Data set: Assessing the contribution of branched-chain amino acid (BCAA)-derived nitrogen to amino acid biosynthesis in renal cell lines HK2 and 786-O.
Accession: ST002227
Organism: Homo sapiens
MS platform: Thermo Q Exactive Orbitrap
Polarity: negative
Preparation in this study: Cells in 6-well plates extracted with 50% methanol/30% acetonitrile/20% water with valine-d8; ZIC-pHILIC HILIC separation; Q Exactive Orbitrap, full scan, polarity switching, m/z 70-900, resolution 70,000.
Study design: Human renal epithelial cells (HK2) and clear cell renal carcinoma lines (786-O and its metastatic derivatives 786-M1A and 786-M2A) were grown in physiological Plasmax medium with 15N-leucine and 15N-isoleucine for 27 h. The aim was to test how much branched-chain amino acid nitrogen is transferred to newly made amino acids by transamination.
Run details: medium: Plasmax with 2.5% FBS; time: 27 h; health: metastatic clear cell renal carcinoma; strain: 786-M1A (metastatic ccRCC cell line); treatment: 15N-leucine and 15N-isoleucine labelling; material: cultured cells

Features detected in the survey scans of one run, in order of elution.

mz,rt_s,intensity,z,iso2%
90.971,10,3.7e5,-,-
105.936,11,5.6e5,-,-
219.207,11,5.5e4,-,-
138.019,18,5.5e5,-,-
154.942,18,5.7e4,-,-
125.900,19,1.9e5,-,-
90.971,20,3.5e5,-,-
94.993,27,5.7e4,-,-
94.993,32,5.3e4,-,-
98.024,35,2.0e5,-,-
107.934,36,3.4e5,-,-
222.764,37,9.6e4,-,-
146.965,39,8.1e5,-,-
251.779,45,5.5e4,-,-
105.936,46,7.4e5,-,-
129.092,46,5.1e5,-,-
138.019,48,5.5e5,-,-
141.923,48,1.3e5,-,-
76.970,49,1.7e5,-,-
90.971,53,3.4e5,-,-
212.834,53,2.2e5,-,-
114.901,53,6.0e4,-,-
146.965,57,8.0e5,-,-
144.975,57,3.4e5,-,-
80.917,57,1.3e5,-,-
205.832,58,2.3e5,-,-
76.970,58,1.6e5,-,-
249.781,58,8.6e4,-,-
258.781,58,5.4e4,-,-
157.123,59,9.1e5,-,-
125.900,59,2.0e5,-,-
310.901,59,6.9e4,-,-
174.961,67,5.2e4,-,-
232.924,68,5.2e5,-,-
129.092,68,5.1e5,-,-
194.868,68,3.7e5,-,-
144.975,68,3.6e5,-,-
107.934,68,3.4e5,-,-
203.834,68,2.3e5,-,-
174.954,68,2.0e5,-,-
76.970,68,1.5e5,-,-
233.924,68,9.2e4,-,-
160.849,68,7.6e4,-,-
234.921,68,5.3e4,-,-
224.762,71,7.1e4,-,-
125.900,72,1.9e5,-,-
76.970,73,1.6e5,-,-
156.943,73,1.1e5,-,-
170.996,79,4.5e5,-,-
214.832,79,2.5e5,-,-
76.970,79,1.7e5,-,-
80.917,79,1.7e5,-,-
78.919,79,1.4e5,-,-
207.829,79,1.0e5,-,-
198.864,79,8.6e4,-,-
273.127,80,1.3e5,-,-
216.830,80,1.0e5,-,-
745.502,81,1.9e5,-,-
465.303,81,1.5e5,-,-
411.089,81,6.1e4,-,-
743.485,81,4.8e4,-,-
421.226,83,7.7e5,1,-
747.516,83,6.8e5,-,-
433.139,83,2.2e5,1,-
489.276,83,1.8e5,1,-
353.200,83,1.5e5,-,-
219.166,83,1.2e5,-,-
397.225,83,8.8e4,-,-
732.482,83,8.4e4,-,-
337.205,83,6.8e4,-,-
221.800,83,6.8e4,-,-
661.438,83,6.5e4,-,-
719.486,83,5.5e4,-,-
390.267,83,4.9e4,-,-
339.199,84,3.4e5,1,-
549.415,84,1.2e5,-,-
219.164,84,9.9e4,-,-
726.542,84,9.1e4,1,-
718.416,84,7.4e4,-,-
434.236,84,5.9e4,-,-
465.287,84,5.7e4,-,-
356.262,84,5.4e4,-,-
742.538,85,8.7e5,1,21
746.512,85,8.2e5,-,-
297.152,85,8.0e5,1,7
281.248,85,5.9e5,1,-
740.523,85,2.7e5,1,-
269.248,85,1.9e5,-,-
738.506,85,1.4e5,1,-
509.287,85,1.2e5,-,-
315.075,85,1.0e5,-,-
354.247,85,8.7e4,-,-
329.233,85,7.6e4,-,-
291.199,85,5.9e4,-,-
279.232,85,5.6e4,-,-
736.491,85,5.6e4,-,-
451.306,85,5.4e4,-,-
371.065,85,5.2e4,-,-
231.175,85,5.1e4,-,-
722.512,86,9.2e5,1,19
209.085,86,8.2e5,1,-
313.078,86,7.3e5,-,-
500.233,86,6.4e5,1,-
269.131,86,3.9e5,1,-
714.507,86,3.6e5,1,-
671.416,86,3.2e5,1,-
716.522,86,3.1e5,1,-
720.496,86,2.7e5,1,-
673.480,86,2.7e5,1,-
699.495,86,2.4e5,1,-
687.410,86,2.4e5,1,-
257.175,86,1.9e5,-,-
653.405,86,1.8e5,1,-
297.243,86,1.8e5,-,-
314.077,86,1.5e5,-,-
447.063,86,1.5e5,-,-
166.040,86,1.4e5,-,-
241.056,86,1.2e5,-,-
700.527,86,1.2e5,-,-
312.075,86,1.1e5,-,-
379.154,86,1.0e5,-,-
328.230,86,1.0e5,-,-
299.258,86,1.0e5,-,-
253.216,86,9.8e4,-,-
345.227,86,9.5e4,-,-
149.009,86,9.3e4,-,-
685.395,86,9.3e4,-,-
728.523,86,9.0e4,1,-
389.254,86,7.8e4,-,-
225.222,86,5.8e4,-,-
451.150,86,5.6e4,-,-
521.082,86,5.6e4,-,-
727.441,86,5.5e4,-,-
712.491,86,5.2e4,-,-
295.227,86,5.0e4,-,-
267.232,86,4.9e4,-,-
404.149,88,7.5e5,1,-
277.144,88,7.3e5,1,-
125.900,88,5.7e5,-,-
227.201,88,5.1e5,1,-
132.867,88,4.0e5,-,-
349.144,88,3.2e5,1,-
223.028,88,3.1e5,-,-
114.936,88,2.7e5,-,-
599.357,88,2.7e5,1,-
291.078,88,2.6e5,1,-
134.865,88,2.3e5,-,-
127.897,88,2.3e5,-,-
99.926,88,2.0e5,-,-
373.044,88,1.9e5,1,-
671.464,88,1.9e5,1,-
141.923,88,1.6e5,-,-
284.222,88,1.5e5,-,-
241.217,88,1.5e5,-,-
402.134,88,1.2e5,-,-
307.155,88,1.2e5,-,-
136.863,88,1.1e5,-,-
271.227,88,1.1e5,-,-
269.212,88,1.1e5,-,-
301.201,88,1.1e5,-,-
457.207,88,1.1e5,-,-
688.491,88,9.5e4,-,-
669.400,88,9.0e4,-,-
295.154,88,8.4e4,-,-
698.512,88,8.4e4,-,-
449.135,88,8.2e4,-,-
236.105,88,8.2e4,-,-
285.206,88,7.9e4,-,-
333.089,88,7.6e4,-,-
337.053,88,7.5e4,-,-
697.480,88,7.0e4,1,-
285.134,88,6.3e4,-,-
195.138,88,6.0e4,-,-
297.170,88,5.9e4,-,-
225.795,88,5.3e4,-,-
686.477,88,4.8e4,-,-
199.170,89,5.6e5,1,-
309.170,89,4.4e5,1,-
365.139,89,2.9e5,1,-
277.180,89,2.6e5,-,-
357.148,89,2.0e5,1,-
244.137,89,1.9e5,-,-
279.159,89,1.1e5,-,-
295.133,89,1.1e5,-,-
420.144,89,1.0e5,-,-
558.319,89,9.4e4,-,-
374.138,89,9.3e4,-,-
258.152,89,8.4e4,-,-
241.144,89,7.8e4,-,-
245.139,89,6.7e4,-,-
195.069,89,6.7e4,-,-
311.149,89,6.5e4,-,-
251.128,89,5.8e4,-,-
224.027,89,5.7e4,-,-
225.149,89,5.0e4,-,-
255.123,89,4.9e4,-,-
643.434,89,4.9e4,-,-
273.134,89,4.8e4,-,-
343.169,90,7.1e5,1,-
269.139,90,5.3e5,1,-
291.042,90,3.5e5,1,-
556.304,90,1.7e5,-,-
645.449,90,1.7e5,1,-
524.298,90,1.5e5,-,-
423.238,90,1.3e5,-,-
327.180,90,9.4e4,-,-
324.290,90,9.0e4,-,-
363.159,90,8.4e4,-,-
315.253,90,7.5e4,-,-
349.084,90,7.0e4,-,-
378.166,90,6.5e4,-,-
323.149,90,6.5e4,-,-
298.071,90,6.3e4,-,-
730.537,90,6.1e4,-,-
341.160,90,5.7e4,-,-
257.139,90,5.6e4,-,-
554.288,92,6.2e5,1,-
253.144,92,4.3e5,1,-
506.287,92,4.1e5,1,-
425.217,92,2.9e5,1,-
526.257,92,2.3e5,1,-
735.528,92,2.0e5,1,21
240.058,92,1.5e5,-,-
597.303,92,1.4e5,-,-
116.934,92,1.3e5,-,-
261.133,92,1.3e5,-,-
209.094,92,1.2e5,-,-
291.159,92,1.1e5,-,-
209.154,92,1.1e5,-,-
616.470,92,1.0e5,-,-
738.492,92,9.1e4,-,-
421.240,92,8.9e4,-,-
710.424,92,8.0e4,-,-
223.109,92,7.7e4,-,-
648.423,92,7.0e4,-,-
467.264,92,5.6e4,-,-
98.813,92,5.4e4,-,-
431.219,93,7.0e5,1,30
409.222,93,2.7e5,1,-
530.289,93,2.3e5,1,-
528.307,93,1.9e5,1,-
429.079,93,1.8e5,1,-
211.133,93,1.6e5,-,-
599.320,93,1.5e5,-,-
325.165,93,1.3e5,-,-
207.138,93,1.3e5,-,-
307.165,93,1.2e5,-,-
282.097,93,1.1e5,-,-
610.335,93,1.0e5,-,-
372.159,93,9.7e4,-,-
530.323,93,8.9e4,-,-
307.073,93,8.9e4,-,-
305.175,93,8.8e4,-,-
235.121,93,8.4e4,-,-
413.217,93,8.1e4,-,-
478.256,93,7.1e4,-,-
330.171,93,6.8e4,-,-
415.233,93,6.4e4,-,-
429.212,93,6.2e4,-,-
263.165,93,5.4e4,-,-
267.090,93,5.4e4,-,-
213.149,93,4.9e4,-,-
135.066,94,7.7e5,-,-
526.293,94,6.0e5,1,-
427.233,94,5.5e5,1,-
464.313,94,3.0e5,1,-
221.154,94,2.7e5,1,-
443.228,94,2.5e5,1,-
502.294,94,2.3e5,1,-
490.228,94,2.0e5,-,-
235.133,94,1.6e5,-,-
447.214,94,1.6e5,-,-
633.374,94,1.6e5,1,-
240.143,94,1.4e5,-,-
475.169,94,1.3e5,-,-
459.223,94,1.2e5,-,-
299.025,94,1.1e5,-,-
359.164,94,1.1e5,-,-
373.142,94,9.3e4,-,-
247.169,94,8.6e4,-,-
417.226,94,8.1e4,-,-
504.272,94,6.5e4,-,-
449.212,94,5.5e4,-,-
463.209,94,5.3e4,-,-
235.082,94,5.2e4,-,-
151.076,94,5.1e4,-,-
474.233,95,7.6e5,1,8
478.293,95,7.0e5,1,-
480.309,95,3.0e5,1,-
477.167,95,1.2e5,-,-
568.361,95,9.7e4,-,-
381.203,95,6.0e4,-,-
237.113,95,5.9e4,-,-
153.092,95,5.4e4,-,-
493.162,95,4.9e4,-,-
582.340,97,3.7e5,1,-
436.282,97,3.1e5,1,-
584.356,97,2.4e5,1,-
498.261,97,2.2e5,1,-
462.298,97,1.5e5,-,-
355.064,97,1.3e5,-,-
494.324,97,1.3e5,1,-
540.329,97,1.2e5,-,-
239.092,97,1.2e5,-,-
452.277,97,1.1e5,-,-
375.157,97,1.1e5,-,-
167.037,97,1.0e5,-,-
223.798,97,8.4e4,-,-
506.223,97,8.0e4,-,-
275.113,97,7.4e4,-,-
435.251,97,5.3e4,-,-
402.176,98,3.2e5,1,-
242.175,98,2.5e5,-,-
329.160,98,2.0e5,-,-
262.144,98,1.4e5,-,-
238.108,98,1.3e5,-,-
526.313,98,1.0e5,-,-
450.262,98,8.4e4,-,-
351.032,98,6.9e4,-,-
369.191,98,5.8e4,-,-
185.117,98,5.1e4,-,-
542.344,98,5.1e4,-,-
121.029,99,8.0e5,-,-
248.972,99,6.8e5,-,-
169.098,99,5.2e5,-,-
556.324,99,3.7e5,1,-
285.125,99,3.7e5,-,-
353.160,99,1.1e5,-,-
337.905,99,9.7e4,-,-
385.150,99,7.7e4,-,-
209.012,99,7.2e4,-,-
554.308,99,6.1e4,-,-
551.345,99,5.2e4,-,-
129.092,101,6.0e5,-,-
188.074,101,2.9e5,-,-
171.102,101,2.3e5,-,-
245.096,101,2.1e5,-,-
397.197,101,6.5e4,-,-
328.155,101,6.5e4,-,-
355.176,101,6.3e4,-,-
197.081,101,5.3e4,-,-
387.165,102,3.6e5,-,-
196.866,102,3.1e5,-,-
403.160,102,1.5e5,-,-
227.092,102,1.2e5,-,-
341.280,102,1.1e5,-,-
225.007,102,8.8e4,-,-
211.097,102,5.1e4,-,-
154.087,103,2.4e5,-,-
215.092,103,1.4e5,-,-
199.061,103,1.1e5,-,-
154.063,103,9.2e4,-,-
199.097,103,7.3e4,-,-
316.139,103,7.0e4,-,-
153.071,104,4.0e5,-,-
103.040,104,3.7e5,-,-
227.128,104,3.6e5,-,-
523.269,104,3.3e5,-,-
188.092,104,2.9e5,-,-
138.086,104,2.6e5,-,-
189.076,104,2.3e5,-,-
345.154,104,1.3e5,-,-
178.051,104,1.2e5,-,-
223.074,104,1.1e5,-,-
280.980,104,1.1e5,-,-
98.066,104,1.1e5,-,-
272.014,104,1.0e5,-,-
226.108,104,9.6e4,-,-
240.123,104,9.4e4,-,-
158.082,104,8.5e4,-,-
142.050,104,5.6e4,-,-
243.087,104,4.9e4,-,-
205.063,106,8.7e5,1,-
125.900,106,3.8e5,-,-
366.165,106,3.4e5,-,-
267.064,106,2.5e5,-,-
244.118,106,2.3e5,-,-
203.049,106,2.1e5,-,-
170.082,106,2.0e5,-,-
140.071,106,1.9e5,-,-
181.070,106,1.8e5,-,-
156.066,106,1.6e5,-,-
242.103,106,1.4e5,-,-
311.028,106,1.3e5,-,-
279.069,106,1.3e5,-,-
136.070,106,1.3e5,-,-
240.103,106,1.2e5,-,-
356.040,106,1.1e5,-,-
201.076,106,1.0e5,-,-
187.097,106,9.8e4,-,-
268.059,107,6.3e5,1,-
176.038,107,4.5e5,-,-
283.007,107,3.3e5,-,-
94.993,107,1.8e5,-,-
245.056,107,1.8e5,-,-
182.879,107,1.1e5,-,-
93.019,107,9.8e4,-,-
351.020,107,9.4e4,-,-
246.077,107,9.0e4,-,-
146.028,107,8.9e4,-,-
